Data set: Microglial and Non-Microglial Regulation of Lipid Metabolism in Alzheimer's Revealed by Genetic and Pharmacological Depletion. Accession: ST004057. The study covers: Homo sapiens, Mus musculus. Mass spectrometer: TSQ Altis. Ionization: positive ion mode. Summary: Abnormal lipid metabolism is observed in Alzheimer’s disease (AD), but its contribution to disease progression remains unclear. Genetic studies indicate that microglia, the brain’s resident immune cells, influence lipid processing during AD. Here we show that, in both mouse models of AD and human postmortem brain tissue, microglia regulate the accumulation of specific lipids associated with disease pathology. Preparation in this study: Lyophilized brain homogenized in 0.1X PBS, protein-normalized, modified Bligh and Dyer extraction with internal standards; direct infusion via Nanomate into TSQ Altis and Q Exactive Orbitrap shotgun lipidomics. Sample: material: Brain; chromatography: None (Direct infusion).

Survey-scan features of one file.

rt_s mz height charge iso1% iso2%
2 917.4 2.4e5 - - -
3 922.8 1.6e5 - - -
4 666.7 1.9e5 - - -
4 954.4 2.0e5 - - -
4 964.7 1.7e5 - - -
5 622.7 1.6e5 - - -
5 952.0 1.3e5 - - -
6 926.9 1.2e5 - - -
6 987.7 1.6e5 - - -
6 908.1 1.5e5 - - -
8 972.8 1.5e5 - - -
8 997.6 1.3e5 - - -
9 954.1 1.8e5 - - -
9 925.0 1.6e5 - - -
9 853.1 2.5e5 - - -
9 965.8 1.4e5 - - -
10 591.8 2.3e5 - - -
10 918.6 2.1e5 - - -
10 976.2 1.8e5 - - -
10 991.9 1.5e5 - - -
10 960.1 1.9e5 - - -
10 599.7 1.7e5 - - -
10 935.1 1.6e5 - - -
10 979.2 1.4e5 - - -
11 940.3 2.6e5 - - -
11 980.9 1.7e5 - - -
11 974.8 1.6e5 - - -
11 922.1 1.5e5 - - -
11 908.8 2.6e5 - - -
11 964.4 1.7e5 - - -
11 927.3 1.7e5 - - -
12 905.1 1.7e5 - - -
13 943.2 2.0e5 - - -
13 964.6 1.3e5 - - -
14 623.7 2.4e5 - - -
14 998.6 2.5e5 - - -
15 653.9 2.5e5 - - -
15 974.2 2.4e5 - - -
15 979.5 2.4e5 - - -
15 986.6 1.9e5 - - -
15 672.8 1.7e5 - - -
15 994.1 1.6e5 - - -
15 967.6 2.4e5 - - -
15 959.3 2.4e5 - - -
15 896.0 2.3e5 - - -
15 887.1 2.2e5 - - -
15 962.3 2.2e5 - - -
15 714.9 2.1e5 - - -
15 859.1 1.7e5 - - -
15 999.0 1.6e5 - - -
16 667.6 2.6e5 - - -
16 869.2 2.5e5 - - -
16 982.8 1.7e5 - - -
16 645.8 2.6e5 - - -
16 997.2 2.4e5 - - -
17 755.9 2.7e5 - - -
17 969.9 2.3e5 - - -
17 909.7 2.1e5 - - -
17 902.9 2.1e5 - - -
17 901.1 1.1e5 - - -
17 652.1 2.2e5 - - -
18 540.5 2.4e5 - - -
18 505.6 2.4e5 - - -
18 990.8 1.9e5 - - -
18 989.2 1.7e5 - - -
18 898.0 2.7e5 - - -
18 709.8 2.6e5 - - -
18 600.0 2.5e5 - - -
18 978.0 1.9e5 - - -
19 865.0 2.4e5 - - -
19 868.7 2.2e5 - - -
19 906.9 1.8e5 - - -
19 952.2 1.7e5 - - -
19 961.3 1.6e5 - - -
19 866.3 2.0e5 - - -
19 612.8 2.0e5 - - -
20 877.9 2.1e5 - - -
20 616.9 1.9e5 - - -
20 822.1 2.6e5 - - -
20 698.0 2.3e5 - - -
21 699.0 2.6e5 - - -
21 823.8 2.3e5 - - -
21 908.7 1.6e5 - - -
22 950.4 2.5e5 - - -
22 635.9 2.5e5 - - -
22 925.1 1.8e5 - - -
22 920.4 2.6e5 - - -
22 984.9 2.0e5 - - -
23 504.6 2.4e5 - - -
23 935.3 2.2e5 - - -
23 963.1 1.9e5 - - -
23 923.1 2.5e5 - - -
23 639.2 2.5e5 - - -
23 965.9 2.2e5 - - -
23 905.3 2.2e5 - - -
23 995.9 1.7e5 - - -
23 930.1 1.7e5 - - -
23 875.8 1.6e5 - - -
23 994.9 1.6e5 - - -
24 942.5 2.6e5 - - -
24 908.5 2.5e5 - - -
24 637.7 2.2e5 - - -
24 599.8 2.5e5 - - -
24 870.8 2.4e5 - - -
24 964.6 2.0e5 - - -
24 677.9 1.9e5 - - -
24 959.7 1.8e5 - - -
24 880.9 1.7e5 - - -
25 935.9 2.5e5 - - -
25 919.1 2.4e5 - - -
25 907.8 2.2e5 - - -
25 989.3 2.1e5 - - -
26 666.1 2.6e5 - - -
26 927.1 2.1e5 - - -
26 983.6 2.6e5 - - -
26 924.5 2.5e5 - - -
26 520.9 2.3e5 - - -
27 868.1 2.4e5 - - -
27 880.1 2.2e5 - - -
27 744.1 2.0e5 - - -
27 951.7 2.7e5 - - -
28 650.2 2.6e5 - - -
28 992.0 2.0e5 - - -
28 759.9 1.9e5 - - -
29 888.8 2.6e5 - - -
29 902.2 2.6e5 - - -
29 987.7 2.4e5 - - -
29 773.0 1.8e5 - - -
30 882.1 2.5e5 - - -
30 871.8 2.4e5 - - -
30 972.6 2.3e5 - - -
30 662.8 2.6e5 - - -
30 691.0 2.5e5 - - -
30 928.2 2.3e5 - - -
30 984.7 2.0e5 - - -
31 866.0 2.6e5 - - -
31 875.1 2.0e5 - - -
31 949.9 1.7e5 - - -
31 720.0 2.6e5 - - -
31 571.8 2.3e5 - - -
31 967.8 2.1e5 - - -
32 981.0 1.5e5 - - -
32 897.8 2.4e5 - - -
32 925.5 2.4e5 - - -
33 926.8 2.5e5 - - -
33 625.6 2.3e5 - - -
33 918.6 2.7e5 - - -
33 908.9 2.5e5 - - -
33 975.1 2.2e5 - - -
33 965.9 2.1e5 - - -
34 897.1 2.6e5 - - -
34 950.3 2.0e5 - - -
35 980.3 2.6e5 - - -
35 515.5 2.6e5 - - -
35 533.6 2.5e5 - - -
35 655.9 2.5e5 - - -
35 925.1 2.3e5 - - -
35 910.8 1.9e5 - - -
35 986.5 2.6e5 1 91 -
35 971.4 2.6e5 - - -
36 977.5 2.6e5 - - -
36 958.0 2.3e5 - - -
36 666.8 2.6e5 - - -
36 628.9 2.4e5 - - -
36 879.0 2.4e5 - - -
36 995.8 2.1e5 - - -
36 659.0 2.1e5 - - -
37 988.7 2.5e5 - - -
37 922.2 2.3e5 - - -
37 890.0 2.5e5 - - -
38 668.0 2.3e5 - - -
38 913.1 2.5e5 - - -
38 974.2 2.0e5 - - -
39 718.2 2.7e5 - - -
39 988.3 2.5e5 - - -
39 892.9 2.4e5 - - -
39 596.7 2.5e5 - - -
39 883.9 2.3e5 - - -
39 969.1 1.8e5 - - -
40 927.9 2.1e5 - - -
40 612.0 2.5e5 - - -
40 863.2 1.8e5 - - -
41 872.7 2.6e5 - - -
41 714.2 2.4e5 - - -
41 901.3 2.3e5 - - -
41 918.4 2.3e5 - - -
41 965.2 2.1e5 - - -
41 926.3 2.4e5 - - -
42 656.2 2.5e5 - - -
42 720.1 2.5e5 - - -
42 932.8 2.4e5 - - -
42 999.4 2.2e5 - - -
43 668.9 2.2e5 - - -
43 907.5 2.6e5 - - -
43 956.9 2.5e5 - - -
44 604.0 2.5e5 - - -
44 893.9 2.0e5 - - -
45 921.2 2.5e5 - - -
45 973.7 2.4e5 - - -
45 987.1 2.2e5 - - -
